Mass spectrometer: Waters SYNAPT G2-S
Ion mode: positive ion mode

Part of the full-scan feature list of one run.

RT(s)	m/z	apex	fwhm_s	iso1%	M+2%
382	311.2443	5.2e2	50	-	-
382	828.6547	5.2e2	15	-	-
382	790.6333	4.9e2	97	-	-
382	747.5506	4.4e2	102	-	-
382	511.2153	4.3e2	74	-	-
382	782.1410	3.8e2	28	-	-
382	231.0650	3.5e2	52	-	-
382	298.3458	3.3e2	52	-	-
387	229.2015	8.5e2	57	-	-
387	266.1957	4.6e2	62	-	-
387	748.5470	3.9e2	57	-	-
387	411.2840	3.1e2	33	-	-
387	734.5460	3.0e2	20	-	-
390	182.1905	9.9e2	143	-	-
390	615.4001	7.0e2	24	-	-
390	839.6431	6.5e2	86	-	-
390	788.5892	6.2e2	25	-	-
390	497.2286	5.3e2	49	-	-
390	445.2923	4.8e2	37	-	-
390	541.2526	4.7e2	40	-	-
390	206.1292	2.6e2	20	-	-
395	515.5363	9.6e2	107	-	-
395	813.6347	7.6e2	74	-	-
395	379.1942	4.8e2	40	-	-
395	374.3414	4.3e2	65	-	-
395	790.5847	4.1e2	57	-	-
395	479.2786	3.1e2	37	-	-
395	102.9685	2.9e2	17	-	-
399	830.6721	1.0e3	196	-	-
399	832.6769	7.3e2	57	-	-
399	467.1869	5.6e2	37	-	-
399	696.6445	4.2e2	25	-	-
399	283.2628	4.0e2	40	-	-
399	582.3217	3.0e2	32	-	-
399	761.3952	3.0e2	28	-	-
404	843.6930	6.5e2	25	-	-
404	104.1072	5.3e2	20	-	-
404	162.8998	5.2e2	89	-	-
404	835.5904	4.9e2	25	-	-
404	720.5162	4.4e2	45	-	-
404	294.9267	2.9e2	20	-	-
407	553.3204	8.9e2	17	-	-
407	846.6889	7.5e2	146	-	-
407	415.2506	6.3e2	37	-	-
407	477.2996	4.8e2	57	-	-
407	366.1588	4.3e2	28	-	-
407	685.4386	2.4e2	32	-	-
411	353.2176	6.7e2	28	-	-
411	272.1598	4.8e2	17	-	-
411	237.2316	4.4e2	94	-	-
411	437.2361	3.6e2	33	-	-
411	792.6704	2.5e2	28	-	-
415	423.1617	6.3e2	65	-	-
415	789.6184	5.2e2	77	-	-
415	227.2202	5.2e2	33	-	-
419	541.2613	7.0e2	69	-	-
419	296.1709	4.7e2	86	-	-
424	214.0385	9.0e2	94	-	-
424	253.0464	5.7e2	155	-	-
424	319.1353	5.5e2	70	-	-
424	344.1494	4.8e2	45	-	-
424	242.2838	4.0e2	82	-	-
424	236.1642	3.8e2	54	-	-
427	845.6802	1.2e3	32	-	-
427	276.1576	1.1e3	32	-	-
427	225.1596	9.0e2	61	-	-
427	399.2531	6.6e2	37	-	-
427	191.1386	5.3e2	79	-	-
427	438.3156	5.3e2	32	-	-
427	787.6259	5.2e2	37	-	-
427	349.1877	5.0e2	61	-	-
427	101.0088	4.9e2	82	-	-
427	600.4679	3.2e2	42	-	-
432	818.6647	1.1e3	45	-	-
432	789.6305	9.7e2	54	-	-
432	503.1062	8.9e2	45	48	-
432	305.1570	8.9e2	79	-	-
432	237.1967	8.6e2	49	-	-
432	827.6476	8.0e2	66	-	-
432	483.2209	7.5e2	37	-	-
432	166.0861	7.3e2	41	-	-
432	312.2292	7.3e2	17	-	-
432	152.1072	6.6e2	77	-	-
432	250.0931	6.3e2	98	-	-
432	306.1192	5.7e2	57	-	-
432	431.0868	5.5e2	44	-	-
432	335.1673	5.0e2	81	-	-
432	170.0808	4.3e2	29	-	-
432	277.1889	4.0e2	32	-	-
432	732.5319	3.9e2	81	-	-
432	250.1800	3.5e2	20	-	-
432	776.5902	3.2e2	32	-	-
436	397.2535	1.2e3	45	-	-
436	829.6637	1.1e3	57	59	-
436	803.6499	1.1e3	77	-	-
436	127.0731	8.3e2	29	-	-
436	310.2204	8.0e2	37	-	-
436	335.1102	7.0e2	57	-	-
436	245.1490	6.9e2	32	-	-
436	305.1855	6.9e2	49	-	-
436	383.2484	6.6e2	57	-	-
436	126.0222	6.2e2	114	-	-
436	211.1808	5.8e2	49	-	-
436	193.1321	5.6e2	41	-	-
436	289.1405	5.3e2	114	-	-
436	294.2009	5.1e2	41	-	-
436	773.5886	5.1e2	62	-	-
436	173.0785	5.0e2	32	-	-
436	210.1856	4.9e2	45	-	-
436	401.2647	4.9e2	29	-	-
436	355.1535	4.9e2	36	-	-
439	831.6888	1.2e3	37	-	-
439	385.2795	1.2e3	29	-	-
439	457.2697	1.1e3	41	-	-
439	169.0976	9.2e2	29	-	-
439	144.1019	8.1e2	41	-	-
439	789.6397	7.0e2	61	-	-
439	317.2187	6.0e2	41	-	-
439	322.0915	5.9e2	29	-	-
439	759.5733	5.2e2	41	66	-
439	166.1341	4.8e2	106	-	-
439	197.1289	4.2e2	44	-	-
439	605.4010	3.6e2	29	-	-
439	294.9304	3.5e2	29	-	-
439	393.2096	3.5e2	106	-	-
444	115.0873	9.8e2	49	-	-
444	172.1084	9.6e2	24	-	-
444	158.0924	8.6e2	29	-	-
444	206.1388	8.0e2	29	-	-
444	788.6001	7.9e2	37	-	-
444	663.4640	7.6e2	41	-	-
444	379.1354	7.3e2	119	-	-
444	829.6757	7.0e2	49	-	-
444	195.1121	6.7e2	44	-	-
444	201.1602	6.5e2	37	-	-
444	380.2949	5.9e2	29	-	-
444	189.1612	5.9e2	29	-	-
444	835.5841	5.8e2	114	-	-
444	459.2786	5.5e2	41	-	-
444	198.1601	4.8e2	45	-	-
444	479.2752	4.8e2	29	-	-
444	311.1972	4.3e2	61	-	-
444	181.1326	3.4e2	25	-	-
448	312.2241	1.1e3	17	-	-
448	297.2177	1.0e3	32	-	-
448	206.1524	8.8e2	29	-	-
448	489.3167	7.0e2	49	-	-
448	509.3618	6.9e2	37	-	-
448	125.0260	6.9e2	191	-	-
448	266.9986	6.8e2	37	-	-
448	275.1099	6.5e2	82	-	-
448	533.3393	6.2e2	37	-	-
448	811.5988	5.6e2	49	80	-
448	611.1753	5.5e2	37	-	-
448	360.9573	5.5e2	66	-	-
448	467.2493	5.0e2	77	-	-
448	259.2819	5.0e2	101	-	-
448	152.0702	4.7e2	29	-	-
448	353.2111	4.5e2	37	-	-
448	706.5036	3.9e2	40	-	-
448	158.1290	3.7e2	32	-	-
452	103.0396	1.1e3	29	-	-
452	816.6437	1.0e3	54	-	-
452	136.0618	9.6e2	44	-	-
452	291.0835	9.4e2	49	-	-
452	476.2747	9.0e2	24	-	-
452	666.6593	8.6e2	17	-	-
452	207.0326	8.5e2	32	-	-
452	415.0349	8.1e2	86	-	-
452	845.7049	7.7e2	42	-	-
452	813.6068	7.4e2	32	-	-
452	266.1595	7.2e2	49	-	-
452	512.4109	7.1e2	25	-	-
452	814.6250	6.9e2	44	-	-
452	412.2481	6.7e2	20	-	-
452	242.1503	6.6e2	37	-	-
452	130.0868	6.5e2	49	-	-
452	309.1658	6.3e2	22	-	-
452	775.6201	5.7e2	20	-	-
452	325.2104	5.5e2	109	-	-
452	668.6137	5.4e2	102	-	-
452	607.3880	5.2e2	86	-	-
452	240.1714	5.1e2	37	-	-
452	173.1293	4.7e2	29	-	-
452	237.1605	4.2e2	33	-	-
456	787.5953	7.8e2	62	-	-
456	837.6117	6.5e2	57	-	-
456	320.2941	4.1e2	65	-	-
456	786.6016	4.0e2	37	-	-
461	343.2952	9.0e2	24	-	-
461	128.1185	5.3e2	24	-	-
464	459.4753	8.1e2	37	-	-
464	347.3159	4.9e2	28	-	-
468	537.1629	4.1e2	32	-	-
473	309.1888	7.3e2	127	-	-
473	343.2906	3.8e2	32	-	-
476	265.0710	6.3e2	32	-	-
476	395.2078	5.1e2	24	-	-
476	188.1284	3.0e2	35	-	-
481	331.2065	7.9e2	163	-	-
